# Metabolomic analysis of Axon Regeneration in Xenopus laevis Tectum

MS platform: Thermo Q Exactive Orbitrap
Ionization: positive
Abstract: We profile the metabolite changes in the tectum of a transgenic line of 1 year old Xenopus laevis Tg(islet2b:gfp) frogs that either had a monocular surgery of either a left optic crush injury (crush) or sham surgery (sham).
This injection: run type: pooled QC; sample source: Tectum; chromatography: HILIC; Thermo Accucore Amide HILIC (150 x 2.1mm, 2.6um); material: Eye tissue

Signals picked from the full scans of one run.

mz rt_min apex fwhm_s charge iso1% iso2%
299.1203 1.98 9.9e4 5 - - -
277.1039 1.98 9.6e4 15 - - -
173.0780 1.98 9.5e4 22 - - -
130.1224 1.98 8.7e4 10 - - -
277.1130 1.98 8.6e4 36 - - -
91.0543 1.98 8.4e4 6 - - -
472.3615 1.98 7.8e4 84 - - -
358.2574 1.98 7.6e4 12 - - -
143.1175 1.98 7.4e4 10 - - -
279.0839 1.98 7.2e4 12 - - -
174.1847 1.98 5.9e4 29 - - -
497.2340 1.98 5.6e4 18 - - -
239.1234 1.98 4.8e4 12 - - -
286.2729 1.98 4.6e4 22 - - -
164.0396 1.98 4.3e4 7 - - -
174.1110 1.98 3.7e4 15 - - -
255.1557 2.00 1.8e5 6 - - -
349.1819 2.00 1.4e5 5 - - -
159.1123 2.00 1.3e5 13 - - -
428.3355 2.00 9.6e4 58 - - -
214.2159 2.00 8.1e4 5 - - -
155.1538 2.00 7.2e4 7 - - -
117.1022 2.00 6.8e4 14 - - -
234.2037 2.00 6.8e4 9 - - -
266.1952 2.00 6.7e4 71 - - -
585.2861 2.00 6.4e4 8 - - -
269.2142 2.00 6.4e4 32 - - -
122.0711 2.00 6.1e4 18 - - -
114.1106 2.00 5.8e4 16 - - -
484.1669 2.00 4.9e4 9 - - -
129.1383 2.00 4.4e4 12 - - -
252.0187 2.00 4.3e4 10 - - -
83.0567 2.02 1.7e5 5 - - -
157.0967 2.02 4.0e4 27 - - -
83.0745 2.05 5.0e4 10 - - -
200.2003 2.07 9.3e4 13 - - -
74.0958 2.07 8.0e4 17 - - -
508.5797 2.07 7.6e4 29 - - -
182.1382 2.07 5.0e4 21 - - -
119.0895 2.07 4.7e4 12 - - -
152.0814 2.09 3.0e4 7 - - -
103.0948 2.10 6.8e4 49 - - -
119.0853 2.16 1.5e5 13 - - -
87.1001 2.16 1.2e5 12 - - -
73.0765 2.16 6.1e4 93 - - -
382.3664 2.16 4.9e4 8 - - -
332.3189 2.17 7.4e4 14 - - -
83.0808 2.17 6.1e4 7 - - -
106.0457 2.17 6.0e4 26 - - -
460.2524 2.17 5.7e4 44 - - -
119.1178 2.17 5.4e4 20 - - -
136.0753 2.17 4.2e4 12 - - -
110.0713 2.19 7.4e4 35 - - -
138.0909 2.21 7.1e4 84 - - -
394.3221 2.21 4.9e4 15 - - -
297.2455 2.21 4.8e4 16 - - -
300.2886 2.23 4.5e5 13 1 19 -
347.3125 2.23 4.0e5 35 - - -
388.3923 2.23 3.3e5 12 1 24 -
326.3770 2.23 3.3e5 18 1 26 -
137.0584 2.23 3.1e5 18 - - -
336.2360 2.23 2.9e5 13 - - -
91.0544 2.23 2.2e5 10 - - -
252.1432 2.23 2.1e5 12 - - -
298.1850 2.23 1.8e5 12 - - -
284.3381 2.23 1.6e5 18 - - -
244.1899 2.23 1.6e5 23 - - -
312.2156 2.23 1.5e5 32 - - -
336.2731 2.23 1.2e5 41 - - -
780.4561 2.23 1.1e5 10 1 35 -
387.0857 2.23 9.7e4 14 - - -
550.2641 2.23 8.4e4 14 - - -
342.1006 2.23 8.1e4 21 - - -
328.3197 2.23 7.5e4 21 - - -
336.2423 2.23 7.1e4 28 - - -
271.1151 2.23 7.0e4 18 - - -
126.1275 2.23 6.6e4 45 - - -
140.1259 2.23 6.6e4 13 - - -
259.2816 2.23 6.5e4 34 - - -
313.1975 2.23 6.4e4 13 - - -
238.2004 2.23 6.4e4 35 - - -
359.2212 2.23 6.3e4 14 - - -
347.1294 2.23 5.9e4 29 - - -
144.1015 2.23 5.7e4 25 - - -
511.0836 2.23 5.5e4 14 - - -
656.3921 2.23 5.5e4 9 - - -
307.0917 2.23 5.1e4 8 - - -
278.0802 2.23 4.7e4 13 - - -
162.0756 2.23 4.4e4 18 - - -
234.2038 2.23 4.1e4 7 - - -
468.3877 2.23 4.0e4 10 - - -
131.1621 2.23 3.9e4 10 - - -
258.3057 2.23 3.9e4 10 - - -
414.1463 2.24 2.4e5 10 1 27 -
278.2316 2.24 2.2e5 70 - - -
284.3235 2.24 1.3e5 6 - - -
281.0992 2.24 1.2e5 12 - - -
326.2160 2.24 5.7e4 15 - - -
362.2465 2.24 4.8e4 15 - - -
70.0656 2.24 4.3e4 27 - - -
126.0911 2.24 3.5e4 18 - - -
332.3382 2.26 7.5e4 19 - - -
367.2942 2.26 6.3e4 48 - - -
333.3280 2.26 5.6e4 9 - - -
160.0963 2.26 4.4e4 21 - - -
119.1444 2.26 4.3e4 6 - - -
697.4513 2.28 5.9e4 25 2 128 -
178.1068 2.28 4.8e4 17 - - -
182.1382 2.28 4.5e4 10 - - -
115.0753 2.28 4.4e4 12 - - -
110.0964 2.28 4.4e4 18 - - -
117.1022 2.28 4.3e4 14 - - -
342.2627 2.30 7.3e4 30 - - -
128.1431 2.30 6.4e4 38 - - -
98.0966 2.30 6.3e4 37 - - -
141.1130 2.30 5.9e4 47 - - -
158.1171 2.30 5.6e4 28 - - -
824.4815 2.30 5.2e4 19 - - -
166.0719 2.37 1.2e5 23 - - -
354.4081 2.38 2.9e5 32 1 26 -
376.3560 2.38 1.8e5 38 - - -
119.0853 2.38 1.5e5 5 - - -
172.1326 2.38 5.6e4 94 - - -
196.1538 2.40 3.7e4 12 - - -
83.0573 2.42 1.7e5 8 - - -
864.5501 2.42 7.1e4 21 - - -
167.0922 2.44 1.3e5 21 - - -
293.2870 2.44 4.8e4 10 - - -
369.4271 2.45 2.1e5 32 - - -
108.0574 2.45 1.0e5 13 - - -
377.3594 2.45 5.7e4 25 - - -
110.0546 2.45 4.1e4 9 - - -
114.0662 2.47 4.7e4 16 - - -
146.0808 2.47 3.8e4 9 - - -
814.5318 2.49 4.8e4 8 - - -
319.2815 2.49 4.4e4 30 - - -
740.4613 2.51 2.7e5 30 - - -
137.0423 2.51 1.1e5 8 - - -
83.0531 2.51 1.0e5 13 - - -
388.3196 2.51 1.0e5 31 - - -
340.3199 2.51 8.1e4 28 - - -
313.3646 2.51 8.0e4 39 - - -
332.3194 2.51 7.7e4 16 - - -
321.1299 2.51 4.6e4 12 - - -
273.2608 2.52 2.6e5 18 - - -
299.3491 2.54 1.7e5 22 - - -
332.3215 2.54 7.8e4 16 - - -
349.3281 2.56 1.5e5 32 - - -
576.4308 2.56 6.9e4 19 - - -
312.3250 2.56 3.5e4 9 - - -
111.0553 2.58 1.1e5 52 - - -
220.2053 2.58 8.5e4 53 - - -
775.5440 2.59 4.1e5 30 - - -
312.3613 2.59 3.5e5 39 - - -
270.3145 2.59 3.5e5 41 1 22 -
812.5201 2.59 2.9e5 37 1 50 -
83.0564 2.59 1.9e5 13 - - -
284.3377 2.59 1.9e5 9 - - -
374.2611 2.59 1.1e5 17 - - -
342.3355 2.59 8.8e4 29 - - -
562.4152 2.59 8.1e4 7 - - -
594.2957 2.59 7.5e4 16 - - -
557.1772 2.59 6.1e4 13 - - -
719.9649 2.59 5.2e4 6 - - -
460.2676 2.61 4.2e5 8 - - -
207.0746 2.61 1.2e5 8 - - -
438.3774 2.61 7.8e4 7 - - -
457.2925 2.61 7.0e4 64 - - -
107.0604 2.61 6.8e4 146 - - -
709.4902 2.61 6.3e4 19 - - -
106.0458 2.61 5.9e4 6 - - -
648.3775 2.61 5.2e4 14 - - -
838.5339 2.63 3.4e5 31 - - -
360.2883 2.63 1.8e5 31 - - -
157.0967 2.63 5.6e4 7 - - -
354.1474 2.63 5.2e4 20 - - -
166.0858 2.63 5.2e4 28 - - -
178.1221 2.63 4.8e4 14 - - -
85.0400 2.63 4.0e4 13 - - -
183.1065 2.64 3.3e5 35 - - -
784.4875 2.64 2.7e5 28 1 38 -
137.0488 2.64 1.8e5 6 - - -
284.3385 2.64 1.8e5 7 - - -
810.5041 2.64 1.6e5 31 - - -
432.2366 2.64 1.6e5 8 1 35 -
330.1987 2.64 1.4e5 21 - - -
390.3351 2.64 1.3e5 34 - - -
282.1901 2.64 1.3e5 29 - - -
741.4636 2.64 1.0e5 39 - - -
489.3599 2.64 9.5e4 22 - - -
368.3510 2.64 9.5e4 25 - - -
719.4636 2.64 7.4e4 31 - - -
299.2683 2.64 6.9e4 35 - - -
358.2265 2.64 5.8e4 16 - - -
840.5461 2.64 5.5e4 25 - - -
772.5246 2.64 5.2e4 18 - - -
105.1105 2.66 4.1e5 15 - - -
206.1380 2.66 7.3e4 113 - - -
70.0656 2.66 5.0e4 15 - - -
153.1018 2.66 4.2e4 28 - - -
749.5285 2.70 2.0e5 25 - - -
811.5074 2.70 7.9e4 28 - - -
763.4892 2.70 7.3e4 22 - - -
124.0759 2.70 6.1e4 87 - - -
778.5717 2.70 5.9e4 9 - - -
729.5595 2.71 1.0e5 6 - - -
104.0707 2.71 6.1e4 97 - - -
752.5571 2.73 1.1e5 29 - - -
178.1068 2.73 5.7e4 17 - - -
273.0833 2.75 4.6e5 28 1 9 -
289.2919 2.75 1.0e5 38 - - -
192.1224 2.75 8.7e4 71 - - -
234.2038 2.75 7.5e4 34 - - -
393.2845 2.77 2.1e5 6 - - -
680.4778 2.77 1.4e5 9 - - -
83.0405 2.77 7.7e4 18 - - -
83.0562 2.78 2.1e5 5 - - -
175.0012 2.80 3.3e5 22 - - -
256.2625 2.80 2.7e5 36 - - -
839.5393 2.80 2.5e5 29 - - -
316.3199 2.80 2.4e5 39 - - -
200.0536 2.80 2.4e5 23 - - -
270.2782 2.80 2.3e5 14 - - -
296.2936 2.80 1.7e5 7 - - -
388.2403 2.80 1.6e5 29 - - -
708.4869 2.80 1.5e5 28 1 35 -
528.2703 2.80 1.5e5 30 1 34 -
423.2735 2.80 1.5e5 23 - - -
214.2522 2.80 1.4e5 29 - - -
186.1847 2.80 1.4e5 9 - - -
91.0544 2.80 1.3e5 5 - - -
330.3142 2.80 1.2e5 30 - - -
130.1224 2.80 1.0e5 8 - - -
814.5351 2.80 1.0e5 20 - - -
183.1002 2.80 9.3e4 32 - - -
155.0689 2.80 8.5e4 20 - - -
203.1385 2.80 8.4e4 24 - - -
187.1435 2.80 8.2e4 28 - - -
200.2003 2.80 8.1e4 18 - - -
302.2832 2.80 8.0e4 13 - - -
564.3945 2.80 7.6e4 19 - - -
368.2879 2.80 7.6e4 41 - - -
179.0688 2.80 7.0e4 20 - - -
117.1022 2.80 6.1e4 8 - - -
742.4474 2.80 5.9e4 7 - - -
158.1171 2.80 5.8e4 28 - - -
300.3162 2.80 5.7e4 8 - - -
271.3179 2.80 5.7e4 12 - - -
334.2727 2.80 5.4e4 9 - - -
174.1484 2.80 4.9e4 12 - - -
329.3150 2.80 4.6e4 7 - - -
288.2886 2.82 4.6e5 36 - - -
554.2859 2.82 4.0e5 29 1 33 -
282.3145 2.82 3.9e5 4 - - -
748.5252 2.82 3.9e5 31 - - -
318.2780 2.82 3.2e5 29 1 25 -
362.3040 2.82 2.8e5 22 1 24 -
776.5573 2.82 2.8e5 31 1 50 -
530.2859 2.82 2.7e5 38 - - -
312.2885 2.82 2.6e5 7 - - -
828.5136 2.82 2.0e5 19 1 45 -
762.5044 2.82 1.4e5 23 1 50 -
200.2366 2.82 1.3e5 32 - - -
229.2712 2.82 1.1e5 34 - - -
172.1690 2.82 1.0e5 17 - - -
110.0713 2.82 7.8e4 21 - - -
103.0948 2.82 6.5e4 13 - - -
722.5089 2.82 6.4e4 20 - - -
736.4883 2.82 6.3e4 17 - - -
766.5370 2.84 4.4e5 23 1 58 -
452.2660 2.84 2.7e5 28 - - -
739.5077 2.84 1.1e5 26 - - -
314.3405 2.84 1.1e5 29 - - -
445.7883 2.84 9.3e4 7 - - -
244.2627 2.84 8.9e4 22 - - -
726.5409 2.84 8.8e4 28 - - -
788.5197 2.84 8.1e4 29 - - -
254.1589 2.84 5.1e4 12 - - -
84.9457 2.84 4.8e4 19 - - -
728.5567 2.85 1.8e5 24 - - -
304.2471 2.85 7.1e4 210 - - -
252.1796 2.85 6.5e4 111 - - -
75.0939 2.85 4.0e4 13 - - -
700.5252 2.87 1.9e5 24 1 46 -
290.2678 2.87 7.2e4 120 - - -
753.5601 2.87 6.2e4 21 - - -
115.0753 2.87 4.9e4 16 - - -
98.0966 2.87 4.6e4 5 - - -
786.0045 2.89 6.3e4 18 - - -
128.1068 2.89 4.7e4 43 - - -
269.2143 2.91 3.8e4 5 - - -
83.0529 2.92 9.4e4 12 - - -
95.0620 2.92 6.3e4 14 - - -
88.1124 2.96 3.7e5 5 - - -
108.0575 2.96 8.4e4 7 - - -
531.2893 2.96 7.3e4 27 - - -
506.2861 2.96 5.3e4 12 - - -
768.5520 2.98 4.2e5 22 1 52 -
599.3880 2.98 2.8e5 35 1 40 -
366.2909 2.98 2.3e5 8 - - -
740.5205 2.98 1.8e5 23 1 47 -
338.2596 2.98 1.8e5 7 - - -
872.5393 2.98 1.7e5 17 1 61 -
369.3826 2.98 1.5e5 8 - - -
402.3563 2.98 1.4e5 9 - - -
445.2866 2.98 1.3e5 19 - - -
428.3719 2.98 1.1e5 23 - - -
332.2702 2.98 1.0e5 15 - - -
430.3876 2.98 7.9e4 23 - - -
165.1382 2.98 5.4e4 19 - - -
322.1343 2.98 5.0e4 6 - - -
233.2005 2.99 4.8e5 21 - - -
124.0867 2.99 4.6e5 25 - - -
285.2890 2.99 4.4e5 43 1 17 -
139.1226 2.99 4.4e5 45 - - -
346.2212 2.99 3.1e5 18 1 20 -
378.1967 2.99 3.0e5 14 1 19 -
738.5045 2.99 2.9e5 22 - - -
193.1330 2.99 2.6e5 36 - - -
166.0719 2.99 2.6e5 14 - - -
467.2997 2.99 2.3e5 14 - - -
360.2366 2.99 2.0e5 15 - - -
285.3270 2.99 1.9e5 8 - - -
196.2054 2.99 1.8e5 32 - - -
242.2834 2.99 1.8e5 44 - - -
334.2859 2.99 1.6e5 9 - - -
272.2937 2.99 1.4e5 9 - - -
480.2704 2.99 1.3e5 29 - - -
296.2937 2.99 1.2e5 12 - - -
752.5135 2.99 1.0e5 9 - - -
635.3645 2.99 1.0e5 22 - - -
315.3075 2.99 1.0e5 21 - - -
71.0820 2.99 9.3e4 41 - - -
330.3143 2.99 8.7e4 10 - - -
261.1299 2.99 8.5e4 8 - - -
184.2054 2.99 8.3e4 19 - - -
172.1690 2.99 8.1e4 9 - - -
408.2436 2.99 8.1e4 16 - - -
702.5406 2.99 8.1e4 22 - - -
274.2731 2.99 7.6e4 23 - - -
326.2525 2.99 7.0e4 7 - - -
305.1559 2.99 6.8e4 5 - - -
384.3457 2.99 6.5e4 24 - - -
196.1438 2.99 6.4e4 18 - - -
188.1639 2.99 6.1e4 63 - - -
138.1121 2.99 5.6e4 8 - - -
785.5035 2.99 5.2e4 10 - - -
220.0896 2.99 4.7e4 5 - - -
294.2265 3.01 5.4e4 37 - - -
276.2525 3.01 3.8e4 14 - - -
284.3236 3.03 3.0e5 7 - - -
250.1038 3.03 2.5e5 7 - - -
243.1484 3.03 1.6e5 20 - - -
916.5653 3.03 1.6e5 9 1 39 -
244.2263 3.03 1.3e5 8 - - -
142.1223 3.03 1.2e5 22 - - -
378.3025 3.03 7.5e4 9 - - -
242.2469 3.03 7.5e4 12 - - -
467.8013 3.03 6.4e4 21 - - -
278.0663 3.03 6.2e4 10 - - -
155.1538 3.03 6.1e4 88 - - -
286.2002 3.03 6.1e4 10 - - -
178.1221 3.03 5.9e4 15 - - -
330.2992 3.03 5.3e4 6 - - -
514.3145 3.05 8.1e4 30 - - -
344.2418 3.05 7.8e4 23 - - -
351.1997 3.05 5.9e4 23 - - -
327.2995 3.05 5.4e4 17 - - -
252.1796 3.05 4.9e4 17 - - -
489.3126 3.12 1.4e5 25 2 53 -
509.3051 3.12 4.3e4 5 - - -
119.1444 3.12 3.8e4 12 - - -
162.0756 3.12 3.6e4 10 - - -
141.1130 3.13 4.4e4 8 - - -
83.0564 3.15 1.8e5 7 - - -
110.0964 3.15 4.4e4 21 - - -
853.5537 3.17 1.3e5 20 - - -
857.5844 3.17 4.3e4 7 - - -
128.1067 3.19 4.6e4 22 - - -
511.3257 3.20 1.8e5 13 2 43 -
818.6030 3.22 4.5e5 18 1 53 12
878.5662 3.22 4.4e5 21 1 55 20
854.5668 3.22 3.9e5 25 1 62 23
794.6040 3.22 3.7e5 16 - - -
852.5504 3.22 2.7e5 17 - - -
790.5716 3.22 2.2e5 18 1 59 -
89.7290 3.22 2.1e5 15 - - -
86.9509 3.22 1.8e5 16 - - -
86.7269 3.22 1.8e5 13 - - -
830.5668 3.22 1.6e5 19 1 55 -
508.3016 3.22 1.5e5 34 - - -
186.1482 3.22 1.5e5 26 - - -
229.1328 3.22 1.5e5 26 - - -
89.6167 3.22 1.4e5 17 - - -
766.5726 3.22 1.4e5 19 1 63 -
214.1810 3.22 1.3e5 21 - - -
209.1641 3.22 1.2e5 28 - - -
960.5908 3.22 1.1e5 21 - - -
828.5504 3.22 1.1e5 19 - - -
89.8414 3.22 9.9e4 17 - - -
